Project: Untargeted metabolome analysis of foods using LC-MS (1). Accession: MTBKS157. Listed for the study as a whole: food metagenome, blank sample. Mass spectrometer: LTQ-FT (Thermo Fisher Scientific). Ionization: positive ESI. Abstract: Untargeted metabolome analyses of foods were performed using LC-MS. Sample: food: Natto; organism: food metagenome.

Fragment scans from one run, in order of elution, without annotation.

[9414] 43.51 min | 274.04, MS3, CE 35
132.0278 ... 2, 169.0796 ... 4, 185.0253 ... 3, 187.1013 ... 45, 229.1721 ... 20
246.1718 ... 100, 256.0996 ... 16

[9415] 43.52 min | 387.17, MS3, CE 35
169.0871 ... 9, 245.1833 ... 9, 257.2752 ... 4, 270.1378 ... 53, 274.0929 ... 100
282.1160 ... 7, 302.3833 ... 13, 315.2822 ... 2, 342.0908 ... 9, 351.4836 ... 8
357.1925 ... 24, 359.0996 ... 33, 369.2928 ... 11, 383.4794 ... 5

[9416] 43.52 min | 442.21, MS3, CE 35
185.1321 ... 5, 213.0850 ... 17, 214.1380 ... 14, 229.0525 ... 21, 230.2293 ... 14
267.3098 ... 4, 268.2333 ... 4, 295.1716 ... 4, 297.1323 ... 4, 312.2108 ... 12
313.2567 ... 19, 325.1352 ... 5, 328.2040 ... 10, 329.1697 ... 21, 342.0406 ... 20
343.2148 ... 39, 371.2327 ... 7, 379.0867 ... 12, 396.1941 ... 10, 413.3991 ... 21
414.3173 ... 100, 424.2360 ... 21

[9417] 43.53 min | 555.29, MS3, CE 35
342.1656 ... 19, 343.3713 ... 8, 378.2716 ... 5, 379.3121 ... 10, 423.1262 ... 8
424.2074 ... 35, 425.7851 ... 19, 426.4929 ... 12, 427.6334 ... 5, 436.4662 ... 5
437.2454 ... 8, 438.1630 ... 32, 441.1779 ... 20, 442.2570 ... 63, 455.0781 ... 8
456.3165 ... 82, 470.2018 ... 5, 492.3793 ... 4, 509.2943 ... 9, 510.2474 ... 29
527.1968 ... 83, 537.2803 ... 100

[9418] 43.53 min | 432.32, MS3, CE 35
199.1655 ... 24, 200.0023 ... 13, 205.2477 ... 2, 206.0935 ... 11, 227.0474 ... 100
228.1572 ... 87, 245.5894 ... 3, 246.2683 ... 2, 316.0939 ... 7, 317.0652 ... 16
317.6826 ... 3, 334.2627 ... 15, 335.3064 ... 11, 414.2652 ... 42

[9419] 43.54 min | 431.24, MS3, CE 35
188.1136 ... 2, 199.0163 ... 22, 205.0826 ... 3, 227.0933 ... 100, 316.1208 ... 10
334.2616 ... 8, 413.2696 ... 15

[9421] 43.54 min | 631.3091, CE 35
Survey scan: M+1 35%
227.0526 ... 4, 427.3477 ... 3, 431.2420 ... 100, 613.4492 ... 4

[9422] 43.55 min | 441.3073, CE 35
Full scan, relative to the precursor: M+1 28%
229.1345 ... 100, 281.1191 ... 2, 310.2281 ... 2, 326.1849 ... 14, 423.2306 ... 2

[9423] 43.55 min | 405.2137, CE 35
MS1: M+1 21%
246.0892 ... 7, 274.1295 ... 100, 387.1162 ... 6

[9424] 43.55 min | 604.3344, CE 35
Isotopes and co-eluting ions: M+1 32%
184.9504 ... 2, 213.0424 ... 3, 230.2068 ... 3, 245.1256 ... 2, 263.1989 ... 100
320.2539 ... 14, 321.1981 ... 2, 342.1149 ... 8, 344.1746 ... 10, 374.0678 ... 16
377.2626 ... 9, 392.0895 ... 47, 439.2826 ... 4, 472.0433 ... 11, 488.2177 ... 2
489.4220 ... 3, 528.3505 ... 5, 538.6700 ... 5, 542.4702 ... 6, 585.3328 ... 7
586.3891 ... 15, 594.8364 ... 5

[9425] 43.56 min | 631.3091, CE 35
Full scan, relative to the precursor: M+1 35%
227.1193 ... 7, 228.0960 ... 3, 427.1981 ... 5, 428.1918 ... 5, 431.2465 ... 100
432.3343 ... 91, 500.2825 ... 3, 613.4504 ... 5, 614.3121 ... 7

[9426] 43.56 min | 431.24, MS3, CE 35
199.1236 ... 25, 205.0111 ... 3, 227.0810 ... 100, 316.2199 ... 8, 334.1713 ... 10
413.2462 ... 14

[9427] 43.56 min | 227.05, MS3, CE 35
69.7870 ... 6, 191.3465 ... 6, 199.0899 ... 100, 209.2448 ... 7

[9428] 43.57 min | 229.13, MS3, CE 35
69.9804 ... 100, 115.9643 ... 7, 183.1163 ... 62, 211.0132 ... 19

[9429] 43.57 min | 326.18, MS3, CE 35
154.1961 ... 2, 184.8952 ... 3, 212.9907 ... 100, 227.0644 ... 34, 281.0923 ... 68

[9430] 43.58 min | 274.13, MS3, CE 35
132.0965 ... 3, 187.0839 ... 38, 229.0431 ... 24, 246.0847 ... 100, 256.0909 ... 14
257.0266 ... 9

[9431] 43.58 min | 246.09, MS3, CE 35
105.7500 ... 9, 114.8987 ... 68, 117.9016 ... 17, 123.4965 ... 7, 132.0488 ... 100
183.0469 ... 13, 201.2027 ... 10, 211.1309 ... 6, 228.2624 ... 45, 228.8802 ... 47

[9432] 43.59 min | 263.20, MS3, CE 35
120.0799 ... 18, 133.9158 ... 17, 165.9552 ... 100, 217.2251 ... 54, 244.6734 ... 13

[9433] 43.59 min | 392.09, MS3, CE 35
166.0266 ... 34, 199.1946 ... 2, 224.3722 ... 3, 317.1202 ... 2, 374.1629 ... 100

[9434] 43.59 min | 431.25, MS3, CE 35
199.1098 ... 23, 205.0933 ... 5, 227.0313 ... 100, 316.2231 ... 14, 334.0181 ... 9
413.1853 ... 26

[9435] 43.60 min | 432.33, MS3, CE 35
199.2013 ... 28, 200.1336 ... 27, 205.0691 ... 3, 206.0459 ... 5, 226.9914 ... 95
228.1026 ... 100, 244.9560 ... 4, 316.3712 ... 10, 317.3565 ... 16, 334.1407 ... 7
335.2330 ... 19, 378.3061 ... 3, 414.3533 ... 36

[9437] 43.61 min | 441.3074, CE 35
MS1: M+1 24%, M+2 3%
213.0647 ... 2, 229.1161 ... 100, 326.1866 ... 17

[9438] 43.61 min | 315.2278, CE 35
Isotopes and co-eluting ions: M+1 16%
156.0487 ... 100, 269.1371 ... 5, 297.2471 ... 4

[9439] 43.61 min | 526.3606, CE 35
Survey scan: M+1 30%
199.1031 ... 2, 215.0912 ... 100, 312.1077 ... 7, 328.2251 ... 50, 409.3300 ... 4
508.2589 ... 7

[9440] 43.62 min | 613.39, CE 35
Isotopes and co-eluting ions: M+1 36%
199.0472 ... 6, 312.1602 ... 4, 330.2042 ... 100, 426.1413 ... 3, 429.4216 ... 8
464.2239 ... 3, 482.3358 ... 5, 498.4424 ... 2, 594.7385 ... 4, 595.3985 ... 13

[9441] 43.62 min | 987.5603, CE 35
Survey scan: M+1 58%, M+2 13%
587.4110 ... 2, 591.4111 ... 5, 608.4244 ... 13, 685.9495 ... 2, 686.5997 ... 4
700.5023 ... 3, 774.9153 ... 11, 775.5344 ... 100, 799.5643 ... 12, 868.5364 ... 11
880.4719 ... 2, 898.0177 ... 3, 898.6353 ... 19, 969.6072 ... 4

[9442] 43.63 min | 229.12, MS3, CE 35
69.9910 ... 100, 115.9611 ... 45, 183.1360 ... 66, 211.1631 ... 12

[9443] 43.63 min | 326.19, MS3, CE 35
185.0713 ... 2, 213.1147 ... 100, 227.0286 ... 21, 280.5508 ... 5, 281.2854 ... 71

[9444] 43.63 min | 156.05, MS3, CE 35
69.0058 ... 5, 69.9276 ... 7, 83.8752 ... 3, 84.9807 ... 2, 85.9875 ... 5
87.9949 ... 100, 95.9607 ... 4, 96.9952 ... 2, 99.9428 ... 3, 113.9469 ... 3
121.0314 ... 7, 128.1337 ... 5, 136.0791 ... 14, 137.9980 ... 49, 139.2057 ... 2

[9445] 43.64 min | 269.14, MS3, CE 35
138.0977 ... 2, 139.8443 ... 3, 154.6681 ... 4, 156.1554 ... 100, 206.2050 ... 5
223.4091 ... 3, 224.2391 ... 10

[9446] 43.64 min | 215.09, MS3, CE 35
69.9759 ... 77, 169.1446 ... 100, 197.0903 ... 21

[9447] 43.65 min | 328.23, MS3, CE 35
169.2719 ... 3, 183.0418 ... 33, 197.0906 ... 12, 211.1010 ... 88, 215.1642 ... 100
229.2051 ... 2, 310.0837 ... 8

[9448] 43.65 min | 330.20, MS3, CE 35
171.0630 ... 17, 181.0075 ... 2, 199.0224 ... 100, 217.1794 ... 3, 233.1559 ... 17
243.1868 ... 3, 294.1154 ... 8, 312.2480 ... 28

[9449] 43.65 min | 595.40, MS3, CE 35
197.2031 ... 13, 227.2034 ... 9, 243.0665 ... 17, 291.7096 ... 7, 312.2126 ... 100
346.2208 ... 8, 397.2806 ... 5, 407.3914 ... 5, 411.3268 ... 28, 421.5452 ... 17
425.1027 ... 10, 434.2680 ... 10, 463.7208 ... 17, 480.2444 ... 7, 482.3693 ... 45
496.2091 ... 15, 522.2684 ... 5, 532.5561 ... 5, 565.3206 ... 7, 567.5538 ... 26
577.4841 ... 90, 578.4968 ... 10

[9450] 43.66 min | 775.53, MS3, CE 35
317.1321 ... 6, 362.1215 ... 19, 461.3221 ... 22, 471.3301 ... 6, 473.0050 ... 16
488.3448 ... 19, 521.4404 ... 9, 550.2225 ... 7, 552.4291 ... 12, 559.3320 ... 11
569.3227 ... 9, 570.3549 ... 18, 572.4149 ... 6, 587.2949 ... 47, 651.4559 ... 17
658.4427 ... 10, 668.3505 ... 20, 669.4455 ... 26, 686.4475 ... 100, 740.5685 ... 14
757.4942 ... 12, 758.4469 ... 17

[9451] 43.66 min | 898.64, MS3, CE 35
445.3425 ... 13, 461.2359 ... 19, 488.3710 ... 19, 504.4220 ... 15, 542.2992 ... 17
556.4200 ... 16, 558.3011 ... 18, 574.5698 ... 13, 587.3676 ... 14, 634.4190 ... 37
668.4654 ... 38, 673.5148 ... 53, 686.2546 ... 27, 733.3206 ... 56, 781.4282 ... 14
799.3966 ... 31, 853.6766 ... 20, 854.7530 ... 16, 863.2690 ... 14, 870.5641 ... 44
880.4154 ... 100, 881.5458 ... 97

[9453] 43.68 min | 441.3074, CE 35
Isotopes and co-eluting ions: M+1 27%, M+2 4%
213.1019 ... 7, 229.2389 ... 100, 281.0808 ... 4, 310.2193 ... 3, 326.0962 ... 41
423.2266 ... 3

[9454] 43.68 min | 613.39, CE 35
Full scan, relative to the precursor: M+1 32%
199.0959 ... 5, 233.1641 ... 3, 312.1541 ... 4, 330.1964 ... 100, 429.3326 ... 9
482.2707 ... 4, 595.3737 ... 10

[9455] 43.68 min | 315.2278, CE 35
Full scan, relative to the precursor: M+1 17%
156.0999 ... 100, 269.1043 ... 4, 297.2462 ... 5

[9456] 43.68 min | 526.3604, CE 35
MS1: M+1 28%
199.1211 ... 2, 215.0766 ... 100, 267.1296 ... 3, 312.2416 ... 8, 328.2878 ... 57
376.1425 ... 2, 409.2548 ... 9, 508.2222 ... 8

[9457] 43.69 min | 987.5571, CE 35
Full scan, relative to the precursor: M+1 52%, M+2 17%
563.3113 ... 4, 580.4423 ... 2, 590.4331 ... 3, 591.4886 ... 7, 608.3928 ... 19
686.3826 ... 5, 700.5193 ... 2, 775.4268 ... 100, 799.4774 ... 11, 817.4948 ... 4
868.5065 ... 9, 898.4801 ... 21, 969.6396 ... 5

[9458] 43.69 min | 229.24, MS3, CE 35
69.9510 ... 91, 85.8343 ... 6, 116.0162 ... 100, 132.1030 ... 4, 183.1969 ... 64
211.2098 ... 13

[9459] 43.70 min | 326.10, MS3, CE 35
185.1628 ... 5, 213.0602 ... 100, 227.0206 ... 6, 274.7045 ... 3, 281.2040 ... 65

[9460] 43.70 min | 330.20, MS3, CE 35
171.0935 ... 21, 198.9795 ... 100, 217.1860 ... 3, 233.1714 ... 28, 294.1433 ... 9
312.2138 ... 32

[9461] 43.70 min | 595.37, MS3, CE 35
227.1205 ... 4, 263.7471 ... 10, 311.6242 ... 10, 312.2538 ... 65, 352.1578 ... 4
385.4179 ... 6, 395.3926 ... 4, 397.2497 ... 13, 411.5528 ... 4, 425.0605 ... 8
425.6725 ... 5, 429.2926 ... 4, 464.3294 ... 29, 468.2678 ... 5, 478.2559 ... 14
480.2120 ... 4, 482.3395 ... 29, 496.4429 ... 12, 498.4687 ... 12, 549.2415 ... 14
567.4246 ... 40, 577.4502 ... 100

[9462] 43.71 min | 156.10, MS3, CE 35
68.9233 ... 4, 70.0294 ... 5, 70.8817 ... 2, 85.1442 ... 3, 86.0188 ... 2
87.9129 ... 100, 95.9852 ... 4, 99.9236 ... 3, 121.0390 ... 4, 128.1423 ... 10
136.0775 ... 13, 138.0091 ... 49, 139.0283 ... 4

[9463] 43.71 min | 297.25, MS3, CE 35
156.2177 ... 3, 182.2464 ... 2, 225.2445 ... 3, 234.0405 ... 2, 251.2944 ... 6
253.3656 ... 4, 255.1869 ... 5, 269.2160 ... 100, 279.2755 ... 14

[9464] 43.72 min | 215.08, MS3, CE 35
69.9000 ... 100, 169.0720 ... 65, 197.1355 ... 9

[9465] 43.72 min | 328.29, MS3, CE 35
168.8206 ... 3, 183.1207 ... 34, 197.1154 ... 19, 210.9718 ... 100, 215.1208 ... 97
229.3794 ... 2, 310.1553 ... 7

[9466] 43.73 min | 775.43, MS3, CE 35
341.2532 ... 9, 362.1951 ... 13, 433.2478 ... 8, 461.1381 ... 24, 471.3933 ... 11
472.5289 ... 6, 473.2897 ... 10, 488.2482 ... 24, 521.5479 ... 8, 550.3230 ... 8
552.1526 ... 14, 569.4430 ... 6, 570.2733 ... 44, 587.3975 ... 51, 651.3151 ... 16
658.4453 ... 21, 668.3985 ... 18, 669.3837 ... 40, 686.4340 ... 100, 740.4055 ... 22
757.4169 ... 14, 758.5116 ... 28

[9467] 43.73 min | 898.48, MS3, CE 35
316.0885 ... 13, 470.3638 ... 13, 488.2826 ... 36, 521.5132 ... 20, 542.4532 ... 22
569.3198 ... 23, 587.3184 ... 16, 638.4766 ... 18, 654.3391 ... 14, 655.3927 ... 22
668.4721 ... 25, 669.4461 ... 32, 673.3676 ... 73, 686.4632 ... 13, 733.6003 ... 75
781.5674 ... 30, 799.2648 ... 24, 852.1820 ... 21, 863.5380 ... 19, 870.4359 ... 45
880.4148 ... 100, 881.6620 ... 100

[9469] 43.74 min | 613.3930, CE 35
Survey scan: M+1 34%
199.0745 ... 5, 233.0956 ... 2, 312.1588 ... 4, 330.2032 ... 100, 429.2982 ... 9
464.3267 ... 3, 482.3687 ... 4, 595.3347 ... 12

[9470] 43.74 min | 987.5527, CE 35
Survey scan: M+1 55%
395.2543 ... 2, 450.3292 ... 2, 493.3510 ... 3, 495.3476 ... 3, 563.2758 ... 9
580.4590 ... 3, 587.3568 ... 3, 590.5985 ... 6, 591.4191 ... 10, 608.4252 ... 36
686.3655 ... 3, 700.4324 ... 3, 775.5177 ... 100, 799.4313 ... 12, 817.4980 ... 6
868.4817 ... 14, 898.4990 ... 21, 969.5347 ... 8

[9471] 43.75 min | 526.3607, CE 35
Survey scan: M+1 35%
199.0234 ... 2, 215.1828 ... 100, 312.1808 ... 5, 328.2539 ... 51, 376.1744 ... 2
377.1907 ... 2, 395.1971 ... 3, 409.2167 ... 7, 508.2761 ... 5

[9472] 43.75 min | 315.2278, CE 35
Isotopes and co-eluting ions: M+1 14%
156.0264 ... 100, 269.2521 ... 5, 297.2237 ... 4

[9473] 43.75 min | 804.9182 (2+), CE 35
473.3270 ... 4, 564.3505 ... 13, 586.2377 ... 3, 615.4617 ... 4, 639.8052 ... 6
640.4583 ... 5, 647.3395 ... 6, 682.9858 ... 10, 687.6860 ... 7, 696.8217 ... 36
711.9489 ... 3, 738.6017 ... 3, 768.4684 ... 5, 786.4004 ... 7, 787.2228 ... 3
825.5377 ... 6, 826.5223 ... 4, 853.0940 ... 6, 1130.9500 ... 4, 1222.7153 ... 6
1293.7335 ... 10, 1392.7277 ... 100

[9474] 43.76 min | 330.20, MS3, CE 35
171.0324 ... 19, 199.0892 ... 100, 217.1575 ... 4, 233.0834 ... 19, 243.1148 ... 3
294.1218 ... 7, 312.2608 ... 30

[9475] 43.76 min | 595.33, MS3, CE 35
180.9599 ... 5, 242.9083 ... 5, 294.2600 ... 6, 312.2636 ... 60, 369.3217 ... 7
383.3394 ... 4, 397.2354 ... 8, 407.4424 ... 6, 411.3430 ... 5, 425.4412 ... 15
464.0406 ... 7, 468.6095 ... 4, 478.3842 ... 25, 480.2884 ... 8, 482.4658 ... 24
496.4388 ... 22, 509.3884 ... 17, 526.1078 ... 4, 559.3696 ... 5, 566.6282 ... 5
567.4388 ... 9, 577.3704 ... 100

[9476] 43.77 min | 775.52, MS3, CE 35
341.2916 ... 10, 362.2435 ... 16, 433.2718 ... 12, 445.0103 ... 8, 461.3169 ... 26
471.2274 ... 12, 473.1705 ... 11, 488.3696 ... 25, 521.4469 ... 14, 552.2509 ... 22
559.4390 ... 10, 569.2621 ... 8, 570.3747 ... 32, 587.3285 ... 55, 651.5319 ... 19
658.3987 ... 20, 668.2896 ... 21, 669.4410 ... 37, 686.4857 ... 100, 740.5263 ... 18
757.6135 ... 13, 758.4902 ... 18

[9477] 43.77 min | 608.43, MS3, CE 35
226.2106 ... 6, 325.3279 ... 2, 355.1815 ... 3, 367.2451 ... 3, 382.2979 ... 20
394.7426 ... 7, 395.3481 ... 4, 412.2929 ... 2, 480.4446 ... 8, 492.1702 ... 5
495.2440 ... 13, 505.2274 ... 3, 509.3528 ... 4, 562.7704 ... 5, 563.3958 ... 41
573.4409 ... 8, 580.4889 ... 19, 590.4481 ... 42, 591.4108 ... 100
